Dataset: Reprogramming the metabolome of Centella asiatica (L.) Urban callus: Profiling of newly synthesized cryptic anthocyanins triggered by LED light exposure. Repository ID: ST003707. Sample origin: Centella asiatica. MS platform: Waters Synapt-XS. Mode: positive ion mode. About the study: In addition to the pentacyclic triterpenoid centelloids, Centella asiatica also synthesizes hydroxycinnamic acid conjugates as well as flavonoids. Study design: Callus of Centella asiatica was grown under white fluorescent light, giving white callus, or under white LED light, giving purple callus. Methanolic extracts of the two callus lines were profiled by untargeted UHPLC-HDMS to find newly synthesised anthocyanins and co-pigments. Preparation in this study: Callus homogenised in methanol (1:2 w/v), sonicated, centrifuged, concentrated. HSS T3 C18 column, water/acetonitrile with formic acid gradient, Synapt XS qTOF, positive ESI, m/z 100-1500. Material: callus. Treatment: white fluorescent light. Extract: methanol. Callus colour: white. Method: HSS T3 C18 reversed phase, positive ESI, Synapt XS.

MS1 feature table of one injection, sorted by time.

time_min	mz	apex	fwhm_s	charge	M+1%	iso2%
6.55	302.173	4.7e2	7	-	-	-
6.55	413.172	5.4e2	9	1	28	-
6.55	379.148	3.0e2	5	-	-	-
6.56	440.204	2.5e2	2	-	-	-
6.56	731.225	2.3e2	1	-	-	-
6.58	164.058	2.6e2	2	-	-	-
6.59	195.129	4.7e2	5	-	-	-
6.59	375.123	2.6e2	4	-	-	-
6.60	351.186	3.0e2	3	-	-	-
6.61	397.178	3.2e2	1	-	-	-
6.62	440.211	2.6e2	5	-	-	-
6.63	351.193	4.4e2	7	-	-	-
6.63	258.591	2.6e2	3	-	-	-
6.63	379.151	2.9e2	5	-	-	-
6.65	417.108	3.8e2	1	-	-	-
6.66	441.138	2.6e2	5	-	-	-
6.66	413.166	2.9e2	1	-	-	-
6.67	231.068	2.3e2	2	-	-	-
6.67	258.587	4.0e2	8	-	-	-
6.67	158.108	2.4e2	7	-	-	-
6.67	354.306	2.3e2	3	-	-	-
6.68	397.185	2.4e2	1	-	-	-
6.69	393.085	2.8e2	5	-	-	-
6.72	393.092	2.6e2	5	-	-	-
6.72	416.189	2.8e2	3	-	-	-
6.73	732.244	3.0e2	3	-	-	-
6.75	317.128	7.6e2	4	-	-	-
6.75	441.132	4.1e2	4	-	-	-
6.75	393.086	3.1e2	4	-	-	-
6.75	732.221	2.6e2	2	1	40	-
6.75	441.136	4.4e2	4	1	34	-
6.75	281.108	3.8e2	7	-	-	-
6.76	302.173	8.3e2	8	-	-	-
6.76	181.064	2.5e2	10	-	-	-
6.76	479.192	3.4e2	6	-	-	-
6.79	231.134	2.4e2	1	-	-	-
6.79	147.055	3.0e2	9	-	-	-
6.81	224.143	3.9e2	3	-	-	-
6.83	261.147	5.9e2	6	-	-	-
6.83	191.007	3.7e2	5	-	-	-
